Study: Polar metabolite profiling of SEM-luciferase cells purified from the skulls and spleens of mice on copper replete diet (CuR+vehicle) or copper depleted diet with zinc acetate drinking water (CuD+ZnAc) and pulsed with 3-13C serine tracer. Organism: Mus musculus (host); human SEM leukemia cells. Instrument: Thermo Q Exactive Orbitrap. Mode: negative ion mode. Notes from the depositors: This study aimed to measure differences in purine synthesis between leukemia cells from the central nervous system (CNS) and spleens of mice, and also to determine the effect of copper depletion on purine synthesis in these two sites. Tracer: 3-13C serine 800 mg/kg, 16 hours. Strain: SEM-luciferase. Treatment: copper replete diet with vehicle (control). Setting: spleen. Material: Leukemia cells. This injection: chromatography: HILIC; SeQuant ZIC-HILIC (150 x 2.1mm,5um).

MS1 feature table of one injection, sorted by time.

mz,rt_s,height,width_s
78.959,689,1.0e6,16
614.150,689,1.6e5,10
398.968,689,1.3e5,16
143.072,689,1.1e5,12
303.037,690,9.2e5,19
617.155,690,3.3e5,12
308.073,690,2.8e5,9
435.079,690,1.8e5,15
201.136,690,1.6e5,17
236.106,690,1.6e5,6
201.982,690,1.5e5,26
408.048,692,1.8e6,14
305.069,692,7.0e5,13
153.031,692,2.8e5,114
231.015,692,2.4e5,15
203.057,692,2.0e5,22
359.003,692,2.0e5,9
208.938,692,1.7e5,14
425.095,692,1.4e5,45
211.025,692,1.4e5,10
246.062,692,1.4e5,7
82.030,692,1.1e5,7
123.009,693,2.5e6,5
562.949,693,4.7e5,10
231.051,693,2.5e5,15
181.026,693,1.7e5,16
124.004,693,1.7e5,6
224.057,693,1.6e5,10
100.004,693,1.6e5,16
213.078,693,1.4e5,15
380.545,694,5.7e5,12
138.971,694,5.1e5,9
200.998,694,2.4e5,78
331.032,694,2.4e5,36
383.998,694,2.1e5,6
762.099,694,1.9e5,12
113.036,694,1.9e5,13
135.971,694,1.6e5,20
194.047,694,1.5e5,26
521.059,694,1.4e5,15
118.942,695,1.2e6,15
390.037,695,1.1e6,26
272.042,695,8.9e5,12
492.933,695,6.7e5,8
261.073,695,4.5e5,12
198.063,695,3.8e5,12
136.940,695,2.8e5,19
347.043,695,1.5e5,21
229.047,695,1.5e5,10
613.146,695,1.2e5,13
194.928,696,5.7e5,10
272.992,696,2.2e5,13
121.041,696,1.9e5,60
265.057,696,1.6e5,12
288.988,696,1.5e5,10
124.023,696,1.3e5,16
110.991,697,2.7e6,121
216.910,697,5.8e5,12
170.994,697,3.1e5,10
158.010,697,2.5e5,21
124.008,697,1.6e5,9
196.062,697,1.5e5,12
263.977,697,1.3e5,7
197.961,697,1.3e5,8
142.015,699,1.8e6,12
98.956,699,6.2e5,17
98.967,699,5.0e5,17
247.058,699,4.9e5,12
171.103,699,1.9e5,63
434.039,699,1.9e5,12
440.086,699,1.8e5,12
179.035,699,1.7e5,10
431.015,699,1.7e5,8
541.086,699,1.6e5,12
202.073,699,1.5e5,30
365.037,700,9.8e5,19
191.010,700,3.9e5,13
416.029,700,3.8e5,15
155.012,700,1.9e5,13
108.022,700,1.4e5,6
319.990,701,4.6e5,16
392.048,701,2.1e5,12
611.990,701,1.7e5,7
393.038,701,1.5e5,20
167.005,702,1.2e5,12
375.039,703,6.1e5,19
141.020,703,5.4e5,22
191.027,703,4.8e5,14
547.937,703,3.4e5,15
124.003,703,2.3e5,8
175.997,703,1.6e5,10
195.030,703,1.4e5,29
94.030,703,1.2e5,9
99.020,703,9.6e4,12
87.009,704,1.4e6,111
252.982,704,3.1e5,13
232.001,704,2.3e5,8
180.031,704,1.5e5,19
335.053,704,1.4e5,15
442.976,704,1.4e5,8
148.994,704,1.2e5,26
221.155,704,1.1e5,9
81.046,704,9.1e4,6
212.990,705,2.6e6,15
294.994,705,2.4e6,15
193.024,705,1.3e6,15
126.989,705,7.6e5,15
463.987,705,4.3e5,20
602.902,705,3.8e5,13
168.999,705,3.7e5,9
564.953,705,2.4e5,19
299.956,705,2.4e5,9
197.964,705,1.9e5,9
505.065,705,1.9e5,14
395.084,705,1.5e5,6
236.106,705,1.3e5,10
442.018,707,3.1e6,15
252.960,707,1.3e6,14
273.465,707,1.1e6,17
112.012,707,6.6e5,19
293.998,707,6.5e5,16
562.985,707,4.0e5,12
265.468,707,2.1e5,10
171.067,707,1.9e5,19
696.961,707,1.6e5,7
310.968,707,1.5e5,7
366.041,707,1.5e5,15
110.991,708,3.2e6,7
231.000,708,1.5e6,15
191.029,708,6.4e5,17
362.052,708,4.6e5,13
493.947,708,4.4e5,7
522.942,708,3.6e5,12
269.950,708,2.6e5,19
550.937,708,2.6e5,10
168.030,708,2.0e5,12
298.157,708,1.5e5,13
402.996,709,2.2e6,15
372.972,709,1.1e6,20
526.913,709,6.5e5,16
505.433,709,3.0e5,8
351.058,709,2.2e5,13
461.904,709,2.1e5,17
540.908,709,1.8e5,7
343.016,709,1.6e5,5
175.062,709,1.5e5,21
225.041,709,1.3e5,9
108.992,710,1.7e6,23
392.905,710,1.4e6,13
111.020,710,9.4e5,14
323.030,710,6.4e5,19
290.968,710,3.9e5,13
507.934,710,3.1e5,10
371.976,710,2.6e5,19
243.063,710,2.4e5,29
164.036,710,2.1e5,26
119.035,710,1.2e5,9
80.012,711,3.3e5,33
337.042,711,3.0e5,16
374.042,711,2.4e5,17
233.031,711,2.1e5,33
108.046,711,1.6e5,9
363.036,712,1.5e6,13
424.965,712,2.1e5,13
359.027,714,1.3e6,20
207.015,714,7.3e5,14
181.014,714,5.8e5,20
321.047,714,5.1e5,16
703.928,714,2.7e5,15
143.035,714,1.9e5,13
198.064,715,7.9e5,8
154.050,715,3.9e5,8
197.970,716,9.4e5,14
277.057,716,5.7e5,24
182.994,716,4.3e5,15
364.039,716,2.6e5,9
300.037,716,2.4e5,22
604.071,717,1.0e6,12
107.996,717,7.4e5,19
107.000,717,5.9e5,17
273.026,717,3.8e5,6
168.991,717,3.0e5,15
338.990,718,2.6e6,20
421.063,718,9.7e5,15
197.966,718,5.9e5,15
201.041,718,5.3e5,17
137.998,718,5.0e5,17
318.047,718,3.6e5,6
490.536,718,3.3e5,12
135.045,718,3.3e5,13
152.998,718,2.6e5,16
108.004,719,2.4e6,22
124.994,719,1.5e6,19
164.018,719,6.3e5,14
197.959,719,5.1e5,19
123.986,719,4.3e5,14
167.989,719,4.3e5,26
187.025,719,3.7e5,31
98.991,719,3.4e5,12
317.937,719,3.1e5,15
